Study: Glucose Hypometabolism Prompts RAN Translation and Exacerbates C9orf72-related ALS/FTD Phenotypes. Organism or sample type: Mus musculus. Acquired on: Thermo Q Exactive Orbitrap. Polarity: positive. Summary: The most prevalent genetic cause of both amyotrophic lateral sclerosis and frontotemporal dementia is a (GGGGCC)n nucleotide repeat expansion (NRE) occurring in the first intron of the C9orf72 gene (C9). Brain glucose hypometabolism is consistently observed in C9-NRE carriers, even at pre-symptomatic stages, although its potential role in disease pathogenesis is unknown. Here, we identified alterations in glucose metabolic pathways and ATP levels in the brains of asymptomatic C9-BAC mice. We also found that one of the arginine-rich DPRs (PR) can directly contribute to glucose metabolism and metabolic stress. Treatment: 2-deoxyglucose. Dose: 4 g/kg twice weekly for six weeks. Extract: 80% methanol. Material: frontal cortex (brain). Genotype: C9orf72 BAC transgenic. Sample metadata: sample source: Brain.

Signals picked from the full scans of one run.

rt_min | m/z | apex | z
5.07 | 174.112 | 4.9e4 | -
5.07 | 212.114 | 4.2e4 | -
5.07 | 230.084 | 3.9e4 | -
5.07 | 206.139 | 3.6e4 | -
5.07 | 192.114 | 3.5e4 | -
5.07 | 300.190 | 3.2e4 | -
5.07 | 188.200 | 3.2e4 | -
5.09 | 102.127 | 5.0e5 | -
5.09 | 150.127 | 3.4e5 | 1
5.09 | 119.035 | 5.6e4 | -
5.11 | 144.138 | 3.4e5 | -
5.11 | 140.143 | 9.7e4 | -
5.11 | 104.992 | 7.9e4 | -
5.11 | 136.056 | 6.6e4 | -
5.11 | 190.122 | 6.0e4 | -
5.11 | 177.138 | 4.4e4 | -
5.13 | 294.099 | 5.2e5 | -
5.13 | 160.133 | 1.5e5 | -
5.13 | 124.112 | 9.0e4 | -
5.13 | 218.211 | 8.1e4 | -
5.13 | 461.179 | 7.9e4 | -
5.13 | 170.117 | 7.0e4 | -
5.13 | 208.132 | 5.3e4 | -
5.13 | 327.007 | 4.8e4 | -
5.15 | 227.074 | 1.2e5 | -
5.15 | 268.220 | 9.5e4 | -
5.15 | 186.112 | 7.9e4 | -
5.15 | 144.174 | 7.4e4 | -
5.15 | 187.123 | 7.3e4 | -
5.15 | 164.082 | 7.1e4 | -
5.15 | 481.186 | 6.9e4 | -
5.17 | 312.110 | 4.2e5 | 1
5.17 | 268.127 | 3.5e5 | -
5.17 | 542.188 | 1.6e5 | -
5.17 | 268.152 | 1.6e5 | -
5.17 | 192.138 | 1.4e5 | -
5.17 | 250.051 | 9.7e4 | -
5.17 | 268.198 | 7.6e4 | -
5.17 | 586.152 | 6.1e4 | -
5.19 | 290.085 | 3.4e5 | -
5.19 | 407.097 | 1.7e5 | -
5.19 | 187.053 | 8.4e4 | -
5.19 | 514.191 | 7.7e4 | -
5.19 | 186.148 | 6.6e4 | -
5.19 | 160.169 | 6.1e4 | -
5.21 | 480.194 | 4.3e5 | -
5.21 | 587.148 | 2.3e5 | 1
5.21 | 633.167 | 1.4e5 | -
5.21 | 298.114 | 1.3e5 | -
5.21 | 311.114 | 1.3e5 | -
5.21 | 573.145 | 1.1e5 | -
5.21 | 366.071 | 1.0e5 | -
5.21 | 199.022 | 8.0e4 | -
5.21 | 249.166 | 7.3e4 | -
5.21 | 249.129 | 4.4e4 | -
5.21 | 271.105 | 3.8e4 | -
5.23 | 309.130 | 5.2e5 | 1
5.23 | 565.167 | 3.3e5 | 1
5.23 | 225.167 | 7.4e4 | -
5.23 | 158.128 | 7.3e4 | -
5.23 | 140.070 | 6.7e4 | -
5.23 | 295.102 | 6.4e4 | -
5.23 | 98.096 | 5.3e4 | -
5.25 | 293.102 | 1.3e5 | -
5.25 | 160.061 | 1.2e5 | -
5.25 | 350.093 | 1.1e5 | -
5.25 | 304.175 | 7.7e4 | -
5.25 | 840.248 | 6.3e4 | -
5.26 | 183.048 | 5.4e5 | -
5.26 | 234.076 | 4.9e5 | -
5.26 | 79.029 | 1.7e5 | -
5.26 | 161.066 | 1.4e5 | -
5.26 | 149.038 | 1.0e5 | -
5.26 | 178.071 | 9.1e4 | -
5.26 | 257.112 | 8.0e4 | -
5.26 | 564.170 | 7.5e4 | -
5.26 | 133.048 | 3.0e4 | -
5.28 | 268.131 | 2.4e5 | -
5.28 | 73.028 | 7.7e4 | -
5.30 | 134.117 | 2.6e5 | -
5.30 | 190.107 | 6.1e4 | -
5.30 | 213.159 | 4.8e4 | -
5.30 | 223.107 | 4.7e4 | -
5.32 | 136.055 | 2.3e5 | -
5.32 | 270.147 | 2.2e5 | -
5.32 | 169.069 | 1.7e5 | -
5.32 | 448.073 | 7.9e4 | -
5.32 | 230.211 | 7.7e4 | -
5.32 | 145.133 | 6.9e4 | -
5.32 | 136.052 | 6.8e4 | -
5.32 | 127.050 | 4.9e4 | -
5.32 | 174.098 | 4.9e4 | -
5.32 | 250.179 | 3.5e4 | -
5.32 | 388.052 | 3.0e4 | -
5.34 | 225.095 | 1.5e5 | -
5.34 | 150.054 | 1.1e5 | -
5.34 | 390.087 | 1.1e5 | -
5.34 | 127.086 | 1.0e5 | -
5.34 | 139.050 | 7.1e4 | -
5.34 | 313.122 | 5.3e4 | -
5.36 | 224.164 | 4.6e5 | -
5.36 | 210.087 | 2.9e5 | -
5.36 | 136.112 | 2.4e5 | -
5.36 | 258.108 | 1.3e5 | -
5.36 | 261.167 | 8.2e4 | -
5.36 | 371.080 | 6.0e4 | -
5.36 | 97.076 | 5.7e4 | -
5.36 | 241.069 | 4.8e4 | -
5.36 | 146.081 | 4.2e4 | -
5.39 | 128.953 | 2.8e5 | -
5.39 | 147.087 | 1.4e5 | -
5.39 | 112.050 | 1.1e5 | -
5.39 | 119.035 | 9.9e4 | -
5.39 | 199.122 | 9.5e4 | -
5.39 | 268.148 | 8.4e4 | -
5.39 | 203.113 | 7.3e4 | -
5.39 | 129.102 | 6.6e4 | -
5.39 | 301.139 | 6.2e4 | -
5.39 | 211.068 | 5.8e4 | -
5.39 | 204.195 | 4.3e4 | -
5.39 | 537.164 | 4.0e4 | -
5.39 | 267.133 | 3.8e4 | -
5.39 | 182.145 | 3.7e4 | -
5.39 | 174.185 | 3.6e4 | -
5.39 | 257.148 | 3.0e4 | -
5.41 | 229.154 | 5.4e5 | 1
5.41 | 347.148 | 2.8e5 | -
5.41 | 143.081 | 1.5e5 | -
5.41 | 276.179 | 1.1e5 | -
5.41 | 194.084 | 5.6e4 | -
5.41 | 190.143 | 3.3e4 | -
5.41 | 172.112 | 3.2e4 | -
5.43 | 195.122 | 1.9e5 | -
5.43 | 266.195 | 1.7e5 | -
5.43 | 158.043 | 5.5e4 | -
5.43 | 216.195 | 4.6e4 | -
5.43 | 189.086 | 4.2e4 | -
5.43 | 168.946 | 3.3e4 | -
5.45 | 136.068 | 1.2e5 | -
5.45 | 144.927 | 6.8e4 | -
5.45 | 494.017 | 4.3e4 | -
5.45 | 170.154 | 3.6e4 | -
5.47 | 381.162 | 1.9e5 | -
5.47 | 152.070 | 8.3e4 | -
5.47 | 252.158 | 4.9e4 | -
5.47 | 371.166 | 4.8e4 | -
5.47 | 178.091 | 4.8e4 | -
5.47 | 258.148 | 4.0e4 | -
5.47 | 245.149 | 3.8e4 | -
5.47 | 230.186 | 3.3e4 | -
5.49 | 136.057 | 2.1e5 | -
5.49 | 166.086 | 1.4e5 | -
5.49 | 270.154 | 8.9e4 | -
5.49 | 186.148 | 5.7e4 | -
5.49 | 253.128 | 5.1e4 | -
5.49 | 281.149 | 3.9e4 | -
5.49 | 377.228 | 3.0e4 | -
5.51 | 249.120 | 3.5e5 | 1
5.51 | 196.096 | 3.3e5 | 1
5.51 | 142.159 | 5.7e4 | -
5.51 | 146.018 | 5.5e4 | -
5.51 | 212.149 | 5.3e4 | -
5.51 | 206.153 | 3.2e4 | -
5.53 | 179.063 | 6.9e4 | -
5.53 | 254.174 | 6.7e4 | -
5.53 | 314.091 | 5.4e4 | -
5.53 | 134.096 | 4.7e4 | -
5.53 | 230.230 | 3.3e4 | -
5.53 | 208.127 | 3.1e4 | -
5.55 | 114.061 | 2.9e5 | -
5.55 | 253.117 | 3.4e4 | -
5.57 | 262.981 | 5.9e4 | -
5.57 | 271.092 | 4.6e4 | -
5.57 | 316.186 | 3.7e4 | -
5.57 | 97.039 | 3.3e4 | -
5.57 | 355.171 | 3.1e4 | -
5.60 | 114.061 | 4.6e5 | -
5.60 | 114.053 | 6.3e4 | -
5.60 | 219.012 | 3.4e4 | -
5.60 | 684.200 | 3.1e4 | -
5.62 | 102.128 | 2.7e5 | -
5.62 | 114.073 | 1.6e5 | -
5.62 | 115.086 | 1.2e5 | -
5.62 | 170.117 | 4.7e4 | -
5.62 | 294.036 | 4.0e4 | -
5.62 | 231.144 | 3.5e4 | -
5.62 | 362.252 | 3.0e4 | -
5.64 | 270.169 | 5.0e5 | 1
5.64 | 178.122 | 4.6e5 | 1
5.64 | 170.096 | 3.2e5 | 1
5.64 | 188.128 | 5.4e4 | -
5.64 | 243.144 | 5.2e4 | -
5.64 | 253.060 | 5.2e4 | -
5.64 | 87.044 | 4.9e4 | -
5.64 | 179.117 | 4.5e4 | -
5.64 | 218.051 | 4.4e4 | -
5.64 | 202.107 | 3.0e4 | -
5.66 | 249.106 | 4.6e5 | 1
5.66 | 177.074 | 3.1e5 | -
5.66 | 152.022 | 2.8e5 | -
